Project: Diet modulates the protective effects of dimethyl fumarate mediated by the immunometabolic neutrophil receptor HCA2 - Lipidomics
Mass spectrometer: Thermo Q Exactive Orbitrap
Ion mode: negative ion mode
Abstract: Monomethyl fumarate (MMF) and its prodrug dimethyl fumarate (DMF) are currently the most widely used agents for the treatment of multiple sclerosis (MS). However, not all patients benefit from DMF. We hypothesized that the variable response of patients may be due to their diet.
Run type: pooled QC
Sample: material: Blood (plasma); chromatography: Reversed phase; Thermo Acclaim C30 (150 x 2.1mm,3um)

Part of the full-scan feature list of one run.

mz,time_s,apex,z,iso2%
1955.186,747,1.9e5,1,-
1630.140,747,1.9e5,1,-
2428.462,747,1.7e5,1,108
1762.221,747,1.6e5,1,73
1652.226,747,1.6e5,1,56
1271.235,747,1.5e5,-,-
1237.741,747,1.4e5,-,-
1698.134,747,1.2e5,-,-
1830.207,747,1.2e5,1,-
1792.201,747,1.2e5,1,95
1482.052,747,1.2e5,-,-
1603.546,747,1.1e5,-,-
1720.211,747,1.0e5,1,-
1860.182,747,9.3e4,-,-
1929.175,747,8.9e4,-,-
877.585,747,8.8e4,-,-
1002.542,747,8.3e4,-,-
1736.204,751,5.5e5,1,66
1464.897,751,5.0e5,1,-
915.604,751,4.6e5,1,-
1804.190,751,4.2e5,1,64
846.580,751,3.9e5,1,68
1872.176,751,3.0e5,1,58
856.524,751,2.8e5,-,-
856.696,751,2.7e5,-,-
914.567,751,2.2e5,-,-
873.599,751,2.1e5,1,-
938.613,751,2.0e5,-,-
1006.601,751,1.5e5,-,-
1940.164,751,1.5e5,1,-
856.679,751,1.4e5,-,-
2497.443,751,1.4e5,-,-
378.154,751,1.4e5,-,-
1222.564,751,6.2e4,-,-
1128.560,754,6.5e5,-,-
1196.547,754,3.4e5,-,-
810.605,754,3.1e5,1,-
702.547,754,3.1e5,1,-
1130.568,754,1.7e5,-,-
1009.577,754,9.7e4,-,-
1075.590,754,7.4e4,-,-
965.621,757,4.3e5,1,-
892.645,757,3.9e5,1,-
1033.610,757,2.8e5,-,-
1502.876,757,7.6e4,-,-
1590.849,761,6.7e5,-,-
1277.811,761,4.9e5,1,-
906.624,761,4.5e5,1,-
714.511,761,3.7e5,-,-
2268.481,761,2.0e5,1,-
939.612,761,1.9e5,-,-
1496.884,761,1.8e5,-,-
932.676,761,1.6e5,-,-
1848.182,761,1.1e5,-,-
743.608,764,8.3e5,1,-
942.569,764,6.8e5,-,-
871.623,764,5.4e5,1,-
2311.464,764,3.4e5,-,-
1849.184,764,2.1e5,-,-
820.615,764,1.9e5,-,-
1780.190,764,1.3e5,1,-
1662.186,767,5.9e5,1,58
1143.745,767,4.5e5,2,-
1537.547,767,3.9e5,2,-
1730.177,767,3.6e5,1,-
1438.882,767,3.0e5,1,-
1572.038,767,3.0e5,-,-
756.593,767,2.9e5,1,-
794.534,767,2.8e5,-,-
1617.256,767,2.6e5,-,-
864.610,767,2.5e5,1,-
740.528,767,1.8e5,-,-
1659.230,767,1.7e5,1,-
1633.227,767,1.3e5,-,-
1685.240,767,1.3e5,-,-
1550.558,767,1.2e5,-,-
1727.210,767,9.4e4,1,-
1540.169,770,7.1e5,1,-
794.571,770,5.9e5,1,-
849.595,770,5.8e5,1,-
1515.156,770,4.4e5,-,-
820.550,770,4.3e5,-,-
1591.239,770,3.5e5,1,-
1715.217,770,2.9e5,1,-
756.557,770,2.6e5,-,-
1605.227,770,2.6e5,-,-
746.514,770,2.6e5,-,-
831.968,770,2.4e5,-,-
2450.792,770,2.3e5,-,-
1705.191,770,1.8e5,-,-
2543.787,774,7.9e5,1,101
2430.868,774,7.5e5,1,-
773.534,774,4.2e5,1,-
978.542,774,4.0e5,1,37
1610.183,774,3.8e5,1,82
894.619,774,3.8e5,1,-
876.636,774,3.4e5,1,-
1634.235,774,3.3e5,-,-
917.587,774,2.0e5,-,-
962.569,774,2.0e5,1,-
2398.777,774,2.0e5,1,-
834.697,774,2.0e5,-,-
1637.195,774,2.0e5,1,-
2435.842,774,1.8e5,-,-
1608.154,774,1.8e5,1,-
1636.237,774,1.7e5,-,-
2534.757,774,1.6e5,-,-
1750.170,774,1.4e5,1,-
1080.787,774,1.3e5,-,-
2570.832,774,1.2e5,-,-
971.664,778,8.1e5,1,-
914.613,778,6.2e5,-,-
2498.848,778,5.4e5,1,-
778.578,778,5.1e5,1,-
832.503,778,4.5e5,-,-
836.582,778,4.3e5,1,-
832.675,778,3.9e5,-,-
832.716,778,3.8e5,-,-
869.675,778,3.0e5,1,-
2566.843,778,2.7e5,1,-
1046.526,778,2.1e5,-,-
1702.222,778,1.9e5,1,65
772.660,778,1.7e5,-,-
1131.602,778,1.5e5,1,-
886.600,778,1.5e5,1,-
1019.541,778,1.3e5,-,-
916.570,778,1.2e5,-,-
2558.796,778,1.2e5,-,-
947.592,778,8.7e4,-,-
1265.981,778,8.1e4,-,-
1779.244,781,7.4e5,1,58
890.568,781,4.4e5,1,41
2611.768,781,4.3e5,1,107
1847.229,781,3.6e5,1,52
1678.168,781,3.3e5,1,70
2635.825,781,2.8e5,1,-
1771.210,781,2.2e5,-,-
1746.157,781,2.2e5,1,77
2679.757,781,2.1e5,1,-
2703.812,781,1.9e5,1,-
845.635,781,1.5e5,-,-
840.574,781,1.4e5,-,-
1760.198,781,1.3e5,-,-
1706.195,781,1.2e5,-,-
2628.765,781,1.2e5,1,-
810.567,781,1.0e5,-,-
1818.156,781,1.0e5,-,-
1841.163,781,1.0e5,1,-
1701.218,781,1.0e5,-,-
1892.162,784,5.9e5,1,63
908.640,784,5.6e5,1,19
1059.623,784,3.8e5,1,19
1960.151,784,3.0e5,1,71
982.598,784,2.7e5,1,-
1050.587,784,2.5e5,1,-
438.099,784,1.9e5,-,-
1915.221,784,1.7e5,1,-
1030.555,784,1.7e5,1,-
2748.741,784,1.6e5,1,-
1098.543,784,1.6e5,1,-
1773.178,784,1.4e5,1,-
1114.511,784,1.4e5,1,-
1814.147,784,1.3e5,1,75
2816.735,784,1.2e5,-,-
1838.201,784,1.1e5,1,-
1906.189,784,9.9e4,1,-
1974.174,784,9.1e4,1,-
1166.533,784,8.6e4,-,-
1172.546,787,6.5e5,1,21
1240.534,787,3.6e5,1,18
958.557,787,3.5e5,1,40
1026.545,787,2.7e5,1,38
1308.522,787,2.1e5,1,-
2028.136,787,1.9e5,1,61
1127.611,787,1.7e5,1,-
1094.529,787,1.7e5,1,50
1053.561,787,1.6e5,-,-
1118.577,787,1.5e5,1,-
985.575,787,1.5e5,-,-
1186.565,787,1.4e5,1,-
1162.517,787,1.3e5,-,-
2096.127,787,1.1e5,1,-
1983.209,787,1.1e5,1,-
1195.600,787,9.6e4,-,-
976.629,787,9.0e4,-,-
892.643,787,8.4e4,-,-
1883.134,787,7.0e4,-,-
1164.516,787,5.7e4,-,-
860.584,790,7.5e5,1,-
1211.803,790,2.8e5,1,-
718.541,790,2.0e5,-,-
709.554,790,1.7e5,-,-
1165.796,790,1.7e5,-,-
1548.879,790,1.5e5,1,80
1121.549,790,1.4e5,1,-
1376.509,790,1.2e5,1,-
928.572,790,1.2e5,-,-
1254.552,790,9.8e4,-,-
1646.230,794,2.8e5,-,-
1782.205,794,2.0e5,1,52
1850.197,794,1.5e5,1,56
1918.182,794,1.2e5,1,-
1618.263,794,1.1e5,-,-
1672.245,794,9.6e4,-,-
1987.175,794,9.4e4,-,-
818.623,794,7.2e4,-,-
858.714,794,5.4e4,-,-
1298.492,794,5.0e4,-,-
798.605,797,7.5e5,1,-
965.623,797,5.8e5,1,18
866.630,797,5.1e5,1,-
796.550,797,4.8e5,1,-
1033.610,797,3.5e5,1,14
844.550,797,3.5e5,1,-
950.614,797,3.4e5,1,-
1063.594,797,3.4e5,1,-
790.601,797,2.7e5,1,42
1101.598,797,2.5e5,1,-
864.537,797,2.1e5,1,-
1018.603,797,2.0e5,1,-
912.539,797,1.8e5,1,-
932.526,797,1.6e5,1,-
872.642,797,1.3e5,-,-
980.527,797,1.3e5,-,-
1086.590,797,1.3e5,1,-
848.596,797,1.2e5,-,-
1685.244,797,1.1e5,1,-
916.585,797,1.1e5,-,-
1753.232,797,1.1e5,1,-
819.620,797,1.1e5,-,-
1052.559,797,1.1e5,-,-
1740.232,797,9.7e4,1,-
869.615,797,9.0e4,-,-
1154.577,797,8.4e4,1,-
1054.565,797,8.3e4,-,-
940.631,797,8.2e4,-,-
1821.216,797,8.1e4,-,-
1808.224,797,8.1e4,-,-
1048.514,797,7.8e4,-,-
822.612,797,7.4e4,-,-
1008.619,797,7.2e4,-,-
1144.594,797,7.0e4,-,-
875.619,797,6.6e4,-,-
2055.164,797,6.1e4,-,-
1076.606,797,6.1e4,-,-
1222.563,797,5.5e4,-,-
1023.583,797,5.2e4,-,-
936.599,797,4.8e4,-,-
1169.587,800,1.5e5,1,-
984.569,800,9.8e4,-,-
1237.574,800,9.1e4,-,-
1305.563,800,7.5e4,-,-
1189.536,800,7.1e4,-,-
966.572,800,5.9e4,-,-
992.586,800,5.8e4,-,-
955.592,800,5.4e4,-,-
1390.533,800,4.5e4,-,-
1011.591,800,4.1e4,-,-
812.547,803,5.5e5,1,15
767.446,803,2.7e5,1,35
880.535,803,2.6e5,1,-
777.474,803,2.1e5,-,-
948.522,803,1.9e5,1,-
1016.510,803,1.4e5,-,-
891.605,803,1.3e5,1,-
757.417,803,1.2e5,-,-
824.622,803,9.8e4,1,-
759.415,803,9.7e4,-,-
881.681,803,8.6e4,-,-
865.584,803,6.4e4,-,-
827.569,803,5.1e4,-,-
888.618,803,4.7e4,-,-
1220.470,803,4.0e4,-,-
1060.572,803,3.6e4,-,-
1468.895,806,7.6e5,1,40
934.662,806,6.7e4,1,-
910.619,806,5.0e4,-,-
1665.963,806,3.4e4,-,-
838.601,809,4.1e5,1,-
868.648,809,3.3e5,-,-
1456.894,809,3.3e5,1,38
722.517,809,2.5e5,1,-
940.685,809,1.3e5,1,-
1536.882,809,1.2e5,1,-
790.578,809,1.2e5,-,-
906.589,809,9.2e4,1,-
974.578,809,6.1e4,-,-
1008.674,809,5.4e4,-,-
1604.868,809,4.5e4,-,-
1004.624,809,3.9e4,-,-
842.633,811,7.3e5,1,29
920.650,811,3.9e5,1,16
869.652,811,3.9e5,1,-
1494.910,811,3.7e5,1,44
1381.863,811,1.9e5,1,40
988.637,811,1.0e5,1,-
1449.851,811,9.9e4,1,41
812.586,811,9.7e4,1,-
1562.898,811,6.6e4,1,-
896.687,811,6.0e4,-,-
936.638,811,5.5e4,-,-
1100.841,811,4.9e4,-,-
1512.488,811,4.3e4,-,-
978.608,811,3.5e4,-,-
786.570,813,3.1e5,1,-
529.465,813,1.4e5,1,-
894.665,813,1.1e5,1,-
612.560,813,8.9e4,-,-
966.699,813,5.7e4,1,-
1102.548,813,3.7e4,-,-
525.434,813,3.5e4,-,-
916.650,816,1.0e5,1,-
748.533,816,7.2e4,-,-
566.554,816,5.5e4,-,-
854.557,816,5.0e4,-,-
764.564,817,1.9e5,1,20
1034.741,817,1.4e5,1,-
1145.598,817,3.8e4,-,-
1416.551,817,3.7e4,-,-
1102.728,817,3.6e4,-,-
1606.490,817,3.4e4,1,-
626.551,819,1.2e5,-,-
1188.531,819,6.7e4,-,-
988.735,819,6.5e4,1,-
1212.582,819,6.1e4,1,-
1538.502,819,4.9e4,1,-
1465.973,819,4.5e4,-,-
1808.226,819,3.5e4,-,-
858.559,819,3.4e4,-,-
862.601,821,7.1e5,1,-
1062.590,821,5.8e5,-,-
1130.578,821,4.4e5,1,19
609.560,821,4.4e5,1,8
1198.566,821,3.3e5,1,23
563.554,821,2.7e5,1,-
1266.552,821,2.2e5,1,20
794.575,821,1.6e5,1,-
930.589,821,1.5e5,1,-
1334.539,821,1.5e5,1,32
1402.526,821,1.1e5,1,29
599.531,821,1.0e5,-,-
805.648,821,8.1e4,-,-
1120.545,821,8.1e4,-,-
800.613,821,7.9e4,-,-
998.577,821,7.8e4,1,-
1470.516,821,7.6e4,1,39
1256.520,821,6.8e4,-,-
1066.567,821,6.1e4,1,-
1147.568,821,5.6e4,1,-
1280.569,821,5.3e4,1,-
1079.580,821,5.2e4,1,-
1348.559,821,5.1e4,1,-
854.633,821,4.8e4,-,-
1134.554,821,4.4e4,1,-
1324.507,821,4.2e4,-,-
1077.610,821,4.2e4,-,-
1392.494,821,4.2e4,-,-
1876.215,821,3.8e4,-,-
1351.531,821,3.7e4,-,-
943.607,821,3.6e4,-,-
1283.541,821,3.5e4,-,-
1355.847,824,8.3e4,1,-
815.667,824,6.5e4,-,-
1190.538,824,5.4e4,-,-
1258.523,824,3.9e4,-,-
875.690,826,5.8e5,1,16
890.633,826,4.3e5,1,20
870.625,826,1.9e5,1,-
943.677,826,1.3e5,1,-
1040.549,826,9.6e4,1,-
958.620,826,8.2e4,1,-
1011.665,826,8.1e4,-,-
1108.537,826,5.5e4,-,-
1026.606,826,4.8e4,-,-
688.591,826,4.7e4,-,-
1455.555,826,3.9e4,-,-
941.632,826,3.8e4,-,-
938.613,826,3.6e4,-,-
1176.524,826,3.6e4,-,-
783.642,828,7.1e5,1,13
780.639,828,6.7e5,1,14
979.640,828,6.1e5,1,16
1047.628,828,4.4e5,1,16
754.579,828,2.9e5,1,15
904.573,828,2.7e5,1,-
1115.615,828,2.6e5,1,20
816.617,828,2.1e5,1,32
1183.603,828,1.9e5,1,24
1646.978,828,1.5e5,1,48
636.596,828,1.5e5,1,-
894.629,828,1.4e5,1,-
972.561,828,1.4e5,1,-
1251.589,828,1.2e5,1,-
1319.578,828,9.1e4,1,-
682.602,828,9.0e4,1,-
1387.873,828,8.6e4,1,-
1510.904,828,7.7e4,1,-
2268.550,828,6.2e4,-,-
2282.513,828,5.0e4,1,-
1265.606,828,4.5e4,-,-
